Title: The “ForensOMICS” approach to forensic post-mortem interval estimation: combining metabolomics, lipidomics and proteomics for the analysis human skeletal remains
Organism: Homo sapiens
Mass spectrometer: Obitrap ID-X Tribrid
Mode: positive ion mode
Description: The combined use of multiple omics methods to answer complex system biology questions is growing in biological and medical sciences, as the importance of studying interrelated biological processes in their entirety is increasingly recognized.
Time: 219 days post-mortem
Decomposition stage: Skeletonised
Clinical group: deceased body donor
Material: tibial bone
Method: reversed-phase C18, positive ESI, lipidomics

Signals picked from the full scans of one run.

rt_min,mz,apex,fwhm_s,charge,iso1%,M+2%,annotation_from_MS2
2.03,826.485,1.1e6,7,1,51,-,
2.03,952.580,2.3e6,6,1,63,24,
2.04,908.553,2.4e6,6,1,53,20,
2.08,736.535,2.5e6,6,1,35,10,C38H70N7O7+
2.08,806.512,1.4e6,8,1,46,13,
2.09,784.535,7.3e6,5,1,54,12,
2.09,829.592,3.6e6,4,1,53,14,
2.09,864.527,2.8e6,4,1,55,18,
2.09,820.501,2.5e6,5,1,59,16,
2.09,772.532,1.5e6,6,1,35,-,C39H71N7NaO7+
2.09,781.593,1.5e6,5,1,35,9,
2.10,750.550,9.5e6,6,1,45,-,C39H72N7O7+
2.10,795.608,4.3e6,6,1,51,-,
2.10,491.294,1.1e6,5,1,29,-,
2.13,776.475,1.8e6,6,1,49,18,
2.13,752.556,1.1e6,5,-,-,-,
2.16,732.449,1.1e6,6,1,48,-,
2.22,614.485,3.9e6,11,1,30,8,
2.22,448.292,2.1e6,4,1,21,-,
2.22,672.527,2.0e6,7,-,-,-,C34H74NO11+
2.27,895.551,1.5e6,5,1,65,12,
2.28,878.525,2.9e6,6,1,49,16,
2.28,941.593,1.9e6,6,1,54,16,
2.29,918.517,3.6e6,6,1,48,15,
2.29,730.569,2.1e6,3,1,36,-,
2.29,788.611,1.6e6,7,-,-,-,
2.34,530.349,6.9e6,6,1,35,6,
2.34,485.291,1.5e6,5,1,31,-,
2.35,463.132,1.3e6,5,1,33,23,
2.36,508.190,2.9e6,5,1,40,-,
2.39,556.443,2.6e6,9,1,30,-,
2.39,821.572,1.6e6,6,2,122,-,
2.39,843.585,1.2e6,5,2,101,-,
2.39,846.652,1.2e6,6,1,43,-,
2.39,904.694,1.2e6,5,1,51,21,
2.39,571.462,1.1e6,15,1,26,-,
2.42,777.546,3.0e6,6,2,87,-,
2.42,799.559,2.2e6,7,2,82,-,
2.46,755.533,3.4e6,8,2,77,-,
2.47,734.022,3.2e6,9,2,58,-,
2.51,733.520,3.6e6,9,-,-,-,
2.51,768.491,3.1e6,7,1,44,12,Monactin; C41H66O12 [M+NH4]+
2.52,711.507,5.1e6,7,2,78,-,
2.55,667.481,6.7e6,7,2,74,-,
2.55,689.494,6.2e6,5,2,74,-,
2.60,782.507,2.4e7,3,1,49,13,Dinactin; C42H68O12 [M+NH4]+
2.60,623.454,7.7e6,5,2,61,-,
2.60,645.467,7.0e6,6,2,70,-,
2.60,371.103,2.8e6,4,1,27,12,
2.60,790.590,1.5e6,3,-,-,-,
2.60,688.522,1.5e6,3,-,-,-,
2.60,513.421,1.2e6,6,-,-,-,
2.60,732.549,1.2e6,2,-,-,-,
2.61,582.209,5.1e6,3,1,52,35,
2.61,554.177,2.5e6,5,1,44,33,
2.65,601.441,5.3e6,9,2,63,-,
2.65,546.402,2.5e6,6,1,33,-,
2.70,360.312,1.5e7,5,1,22,3,
2.71,557.415,5.5e6,4,2,60,-,
2.71,579.428,4.8e6,7,2,65,-,
2.71,501.422,1.5e6,4,1,50,10,
2.72,474.396,2.4e6,4,1,33,-,
2.72,901.627,2.2e6,4,2,93,-,
2.72,592.421,2.1e6,5,3,70,-,
2.72,1096.795,1.8e6,4,1,66,14,
2.72,879.614,1.8e6,6,2,114,-,
2.72,607.097,1.8e6,6,3,84,-,
2.72,1052.768,1.6e6,6,1,56,-,
2.72,1140.821,1.4e6,5,1,57,15,
2.72,561.500,1.3e6,16,1,42,-,C35H65N2O3+
2.73,535.402,3.2e6,6,1,27,-,
2.73,414.360,2.3e6,5,1,23,-,C24H48NO4+
2.73,527.437,1.2e6,11,1,31,-,
2.75,796.522,1.3e7,6,1,49,14,Trinactin; C43H70O12 [M+NH4]+
2.75,535.903,2.1e6,6,-,-,-,
2.75,857.600,1.8e6,7,2,92,-,
2.77,513.389,2.6e6,8,2,66,-,
2.77,563.070,1.6e6,8,3,95,-,
2.77,577.746,1.4e6,7,3,128,-,
2.77,858.604,1.2e6,6,-,-,-,
2.85,791.562,7.7e6,5,2,86,-,
2.85,835.587,2.7e6,8,2,96,-,
2.85,533.719,2.3e6,6,3,72,-,
2.85,491.376,1.9e6,8,2,46,-,
2.85,964.716,1.8e6,3,1,59,15,
2.85,548.395,1.6e6,9,3,95,-,
2.86,813.575,5.8e6,5,2,76,-,
2.86,920.690,2.4e6,5,1,61,-,
2.86,447.349,1.3e6,6,-,-,-,C28H47O4+
2.88,769.549,1.1e7,5,2,85,-,
2.88,876.663,1.9e6,6,1,49,-,
2.88,469.362,1.4e6,6,1,15,-,
2.88,519.044,1.4e6,5,3,104,-,
2.88,778.048,1.2e6,4,2,54,-,
2.89,747.536,1.1e7,6,2,87,-,
2.89,810.538,6.9e6,7,1,50,15,C44H76NO12+
2.94,725.523,9.7e6,8,2,78,-,
2.98,703.509,1.0e7,8,2,78,-,
2.98,832.637,1.2e6,6,1,50,-,
2.99,656.228,4.5e6,5,1,64,43,
